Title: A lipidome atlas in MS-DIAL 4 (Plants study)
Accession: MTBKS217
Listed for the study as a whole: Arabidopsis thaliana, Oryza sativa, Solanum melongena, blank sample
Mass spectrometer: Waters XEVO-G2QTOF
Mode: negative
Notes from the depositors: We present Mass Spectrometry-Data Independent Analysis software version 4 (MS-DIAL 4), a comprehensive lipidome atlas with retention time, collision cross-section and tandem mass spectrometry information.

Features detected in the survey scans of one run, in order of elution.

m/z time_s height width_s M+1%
670.465 756 2.4e2 3 -
197.806 756 3.0e2 1 -
322.718 756 2.4e2 8 -
123.057 757 4.5e2 2 -
110.036 757 3.5e2 3 -
257.818 757 2.6e2 2 -
672.470 757 3.0e2 8 -
219.842 757 2.7e2 4 -
231.930 757 2.8e2 2 -
139.048 757 2.5e2 3 -
146.966 758 6.6e2 1 -
673.483 758 2.8e2 4 -
144.884 758 4.4e2 2 -
162.891 758 4.4e2 3 -
127.051 758 2.7e2 2 -
134.037 758 5.1e2 1 -
697.490 758 4.0e2 2 -
112.997 758 3.3e2 5 -
320.719 759 3.4e2 3 -
130.994 759 2.8e2 3 -
159.975 759 3.9e2 3 -
669.459 759 4.4e2 3 -
243.953 760 3.6e2 4 -
315.832 760 3.0e2 2 -
671.471 760 7.2e2 9 -
145.050 760 3.0e2 2 -
221.842 760 3.9e2 2 -
110.033 760 2.7e2 2 -
101.933 761 5.0e2 2 -
696.467 761 5.3e2 2 -
127.051 761 3.7e2 1 -
134.039 761 3.3e2 2 -
320.715 761 3.1e2 2 -
110.040 762 2.9e2 2 -
231.930 762 3.8e2 4 -
243.956 762 2.7e2 2 -
142.883 762 5.5e2 3 -
144.879 762 4.2e2 5 -
669.445 762 4.2e2 3 -
136.052 763 4.1e2 9 -
125.034 763 3.2e2 2 -
130.992 763 2.4e2 4 -
123.053 763 3.7e2 3 -
127.052 763 3.1e2 2 -
110.036 763 5.0e2 2 -
144.924 763 4.9e2 3 -
148.051 763 3.4e2 6 -
112.986 763 2.5e2 5 -
322.715 764 4.2e2 2 -
672.476 764 4.0e2 6 -
127.049 764 3.8e2 1 -
695.471 764 7.3e2 2 -
150.064 764 3.4e2 2 -
107.023 765 3.0e2 3 -
697.481 765 3.5e2 3 -
106.042 765 5.4e2 3 -
669.460 765 4.9e2 2 53
137.035 765 2.4e2 7 -
125.038 765 4.0e2 4 -
102.933 766 4.1e2 2 -
322.720 766 3.8e2 3 -
134.033 766 3.5e2 3 -
144.882 766 7.0e2 3 -
693.452 766 4.4e2 3 -
320.719 766 2.5e2 2 -
231.935 767 7.1e2 4 -
127.050 767 2.6e2 3 -
697.481 767 3.8e2 2 -
669.449 767 4.5e2 2 -
187.942 768 6.6e2 3 -
146.923 768 2.8e2 2 -
162.892 768 2.4e2 4 -
159.974 768 4.3e2 2 -
106.044 768 3.7e2 2 -
320.719 768 3.1e2 5 -
231.931 769 6.5e2 4 -
245.947 769 3.4e2 3 25
243.953 769 2.5e2 2 -
146.965 769 6.9e2 15 -
144.925 769 3.6e2 3 -
139.050 769 2.6e2 3 -
670.448 770 3.2e2 1 -
120.057 770 2.7e2 3 -
669.462 770 5.5e2 2 -
134.036 770 3.4e2 1 -
695.472 770 8.1e2 3 -
699.506 770 2.4e2 2 -
159.978 771 4.8e2 7 -
101.934 771 3.0e2 4 -
221.842 771 2.8e2 5 -
124.050 771 5.5e2 6 -
123.053 771 3.5e2 1 -
144.881 772 3.5e2 4 -
189.860 772 3.3e2 3 -
107.024 772 2.7e2 3 -
174.956 773 3.9e2 2 -
148.052 773 3.2e2 3 -
322.717 773 2.8e2 4 -
263.893 774 2.8e2 2 -
127.049 774 2.7e2 2 -
112.998 774 2.6e2 6 -
123.056 774 4.5e2 2 -
102.934 774 2.7e2 5 -
110.023 774 2.6e2 2 -
669.453 774 4.7e2 7 -
150.068 774 2.8e2 4 -
144.924 774 3.5e2 2 -
221.845 775 2.5e2 2 -
106.040 776 4.6e2 5 -
160.844 776 2.8e2 1 -
219.842 776 5.1e2 2 -
127.054 776 2.5e2 3 -
672.474 777 2.7e2 3 -
146.969 778 5.8e2 2 -
182.840 778 2.6e2 2 -
221.841 778 4.0e2 2 -
255.824 778 2.7e2 2 -
304.917 779 3.6e2 6 -
110.037 779 3.4e2 5 -
182.835 780 2.8e2 3 -
122.037 780 2.6e2 3 -
219.849 780 4.7e2 3 -
159.980 780 3.0e2 1 -
819.529 781 4.0e2 4 -
695.475 781 5.5e2 3 -
320.717 782 3.6e2 2 -
695.465 782 5.0e2 3 -
129.936 783 2.8e2 2 -
127.051 783 2.5e2 1 -
261.893 783 4.0e2 6 -
134.037 783 2.8e2 9 -
313.974 783 3.6e2 2 -
162.838 783 2.9e2 4 -
693.451 783 2.7e2 2 -
819.529 784 3.5e2 3 -
304.914 784 4.1e2 5 -
142.882 784 3.8e2 2 -
229.874 784 3.4e2 2 -
124.052 784 4.4e2 4 -
136.053 784 4.0e2 3 -
219.846 785 8.0e2 9 -
123.058 785 3.6e2 1 -
320.721 785 3.6e2 3 -
130.965 785 2.5e2 3 -
189.859 785 2.5e2 3 -
106.041 786 4.0e2 4 -
112.988 786 3.6e2 2 -
239.904 786 3.6e2 2 -
146.934 786 2.6e2 2 -
127.051 786 3.3e2 4 -
819.543 786 2.8e2 2 -
145.930 786 2.6e2 2 -
187.861 786 2.5e2 2 -
320.717 787 4.3e2 4 -
256.952 788 3.7e2 3 -
136.050 788 2.9e2 2 -
249.980 788 2.7e2 3 -
226.905 788 2.7e2 2 -
221.843 788 4.9e2 4 -
146.941 788 3.6e2 4 -
121.037 788 2.8e2 1 -
695.468 788 2.7e2 3 -
261.894 789 3.8e2 3 -
819.530 789 3.3e2 5 -
124.053 789 2.6e2 2 -
322.719 790 5.5e2 3 -
210.898 790 3.1e2 3 -
136.055 790 4.4e2 2 -
228.960 791 3.2e2 2 -
189.862 791 3.1e2 2 -
256.955 791 4.9e2 8 -
135.899 791 2.9e2 1 -
671.469 791 2.4e2 2 -
226.896 792 3.1e2 2 -
215.869 792 2.6e2 2 -
206.982 792 2.6e2 2 -
112.998 792 3.2e2 3 -
137.011 792 3.8e2 2 -
134.038 792 2.4e2 3 -
257.821 793 2.6e2 4 -
170.831 793 2.5e2 2 -
189.859 793 3.6e2 1 -
206.970 793 3.4e2 2 -
106.039 793 3.1e2 3 -
207.839 793 2.6e2 2 -
160.844 793 5.0e2 2 -
110.041 793 2.5e2 3 -
178.979 794 4.0e2 1 -
130.042 794 2.5e2 3 -
279.857 794 2.9e2 2 -
221.846 795 4.3e2 2 -
320.719 795 5.3e2 8 -
122.037 795 3.5e2 1 -
160.842 795 7.1e2 4 -
100.934 795 5.5e2 4 -
229.877 796 3.6e2 4 -
180.921 796 2.8e2 4 -
144.880 796 3.4e2 3 -
322.714 797 3.9e2 3 -
132.868 797 2.5e2 3 -
210.950 797 5.8e2 6 -
134.037 797 4.5e2 3 -
178.978 797 4.5e2 3 -
110.036 797 4.0e2 2 -
136.052 797 3.1e2 4 -
162.839 797 6.7e2 5 -
146.965 798 3.5e2 4 -
174.954 798 5.8e2 2 -
123.056 798 3.1e2 4 -
189.855 798 3.0e2 2 -
206.975 798 4.9e2 2 -
182.924 798 3.0e2 2 -
100.935 798 2.6e2 2 -
189.860 798 4.5e2 6 -
158.976 799 2.8e2 2 -
210.947 799 5.0e2 4 -
106.040 799 3.1e2 6 -
256.954 799 6.5e2 1 -
249.977 799 4.0e2 2 -
309.078 799 2.7e2 3 -
146.938 799 3.8e2 6 -
134.867 800 3.7e2 4 -
148.053 800 2.6e2 6 -
229.878 800 2.4e2 1 -
215.868 800 4.8e2 1 -
299.005 800 4.8e2 3 -
150.068 800 2.7e2 1 -
182.921 800 2.9e2 3 -
160.846 801 4.3e2 1 -
123.058 801 2.8e2 3 -
206.977 801 3.3e2 2 -
320.718 801 3.2e2 2 -
819.527 801 3.2e2 1 -
146.943 801 2.6e2 4 -
210.952 802 5.6e2 1 -
162.840 802 4.5e2 4 -
178.981 802 4.3e2 3 -
180.921 802 3.0e2 3 -
276.741 802 2.5e2 1 -
279.861 802 2.5e2 3 -
180.924 802 3.5e2 5 -
229.877 802 5.1e2 2 -
249.979 803 3.8e2 2 -
146.934 803 4.4e2 2 -
144.881 803 3.0e2 6 -
120.053 803 2.7e2 2 -
142.882 803 2.6e2 3 -
174.957 803 7.2e2 4 -
320.712 804 4.2e2 1 -
124.055 804 2.9e2 5 -
100.935 804 2.5e2 4 -
341.052 804 4.2e2 7 -
671.468 804 2.9e2 3 -
221.024 804 2.5e2 3 -
210.949 804 7.5e2 5 -
146.938 804 4.1e2 2 -
145.930 805 4.0e2 2 -
206.973 805 7.8e2 7 -
189.860 805 4.7e2 7 -
134.865 805 3.8e2 3 -
168.882 805 3.1e2 1 -
322.720 806 4.1e2 5 -
320.719 806 3.6e2 2 -
124.050 806 2.6e2 2 -
146.970 806 2.6e2 3 -
135.901 806 3.2e2 2 -
102.951 806 2.7e2 2 -
256.956 806 5.7e2 4 -
124.053 807 4.5e2 2 -
299.006 807 3.8e2 2 -
110.034 807 3.5e2 2 -
178.979 807 6.9e2 21 -
190.927 807 2.6e2 2 -
130.040 808 3.0e2 2 -
146.939 808 3.4e2 5 -
205.841 808 2.8e2 6 -
263.896 808 3.2e2 2 -
249.980 809 4.9e2 2 -
144.882 809 4.2e2 3 -
221.840 809 3.9e2 3 -
215.869 809 2.9e2 1 -
313.968 809 2.7e2 2 -
229.875 810 2.6e2 1 -
106.037 810 4.5e2 2 -
136.052 810 3.9e2 2 -
261.893 810 2.7e2 2 -
239.902 810 3.9e2 2 -
134.867 810 3.9e2 4 -
150.067 810 3.5e2 3 -
322.716 810 5.2e2 3 -
125.874 810 3.5e2 2 -
132.866 810 2.9e2 2 -
206.974 811 7.9e2 5 -
210.951 811 7.4e2 4 -
206.971 811 8.2e2 3 -
144.882 811 2.8e2 2 -
160.842 811 5.6e2 5 -
341.054 811 4.6e2 4 -
112.986 811 2.8e2 3 -
158.979 811 3.2e2 2 -
256.959 812 5.4e2 3 -
137.009 812 2.4e2 7 -
146.937 812 7.3e2 1 -
124.051 812 3.3e2 1 -
141.869 812 2.7e2 2 -
110.037 812 2.5e2 2 -
261.893 812 3.3e2 2 -
341.048 813 4.2e2 2 -
299.002 813 4.1e2 4 -
215.869 813 2.6e2 3 -
320.717 813 4.5e2 3 -
174.956 813 4.9e2 4 -
146.966 813 3.2e2 9 -
142.882 813 3.9e2 6 -
110.042 814 4.9e2 2 -
229.878 814 4.0e2 3 -
256.955 814 5.3e2 6 -
221.843 814 3.9e2 1 -
136.052 814 2.7e2 7 -
146.941 815 4.0e2 3 -
256.962 815 6.8e2 2 -
322.715 815 4.0e2 3 -
257.821 815 3.0e2 3 -
303.942 815 3.2e2 3 -
239.904 815 2.9e2 2 -
137.013 815 2.5e2 2 -
102.950 816 3.2e2 4 -
106.037 816 6.2e2 1 -
123.056 816 3.5e2 2 -
221.843 816 5.7e2 6 -
180.923 816 4.2e2 3 -
145.932 816 2.6e2 7 -
189.859 816 5.0e2 13 -
215.869 817 2.9e2 3 -
125.873 817 2.8e2 5 -
187.862 817 6.6e2 5 -
144.883 817 3.7e2 4 -
322.719 817 3.6e2 6 -
121.040 817 3.6e2 2 -
146.938 818 4.1e2 2 -
303.948 818 3.4e2 3 -
255.824 819 5.2e2 3 -
148.054 819 2.8e2 2 -
256.957 819 6.1e2 6 -
341.052 819 5.1e2 7 -
158.978 819 4.1e2 1 21
214.883 819 3.4e2 5 -
144.923 820 2.4e2 3 -
124.053 820 3.8e2 4 -
210.949 820 6.3e2 14 -
146.940 820 4.4e2 2 -
320.719 820 3.8e2 1 -
205.839 820 3.2e2 4 -
113.000 821 2.7e2 1 -
162.842 821 4.0e2 1 -
190.933 821 2.4e2 5 -
130.044 821 2.6e2 2 -
127.871 822 3.6e2 3 -
303.942 822 2.8e2 4 -
207.839 822 3.2e2 5 -
107.025 822 2.7e2 4 -
158.974 822 2.8e2 3 -
206.975 823 7.2e2 6 -
299.005 823 3.8e2 4 -
180.923 823 3.0e2 6 -
123.058 823 3.5e2 5 -
239.904 823 4.3e2 2 -
223.837 823 2.8e2 2 -
137.009 824 2.9e2 4 -
229.874 824 2.9e2 2 -
221.842 824 6.4e2 3 -
158.977 825 3.5e2 3 -
120.059 825 2.6e2 2 -
146.970 825 2.6e2 2 -
174.957 825 5.0e2 5 -
162.841 825 3.7e2 6 -
106.041 825 5.2e2 2 -
215.871 825 3.3e2 4 -
249.977 825 3.2e2 5 -
143.870 825 2.7e2 2 -
320.719 826 5.1e2 8 -
257.821 826 4.9e2 6 -
255.821 826 3.6e2 3 -
207.839 826 3.8e2 1 -
189.859 826 3.4e2 3 -
261.895 826 3.1e2 5 -
144.926 826 2.5e2 2 -
146.968 827 4.0e2 2 -
279.858 827 2.7e2 2 -
106.041 827 4.4e2 2 -
145.935 827 3.3e2 2 -
187.862 827 6.5e2 14 -
205.840 828 2.9e2 2 -
178.981 828 6.9e2 3 -
160.843 828 4.0e2 4 -
313.967 828 3.0e2 1 -
239.909 828 2.6e2 3 -
341.051 829 4.5e2 7 -
174.954 829 2.7e2 2 -
303.940 829 2.7e2 3 -
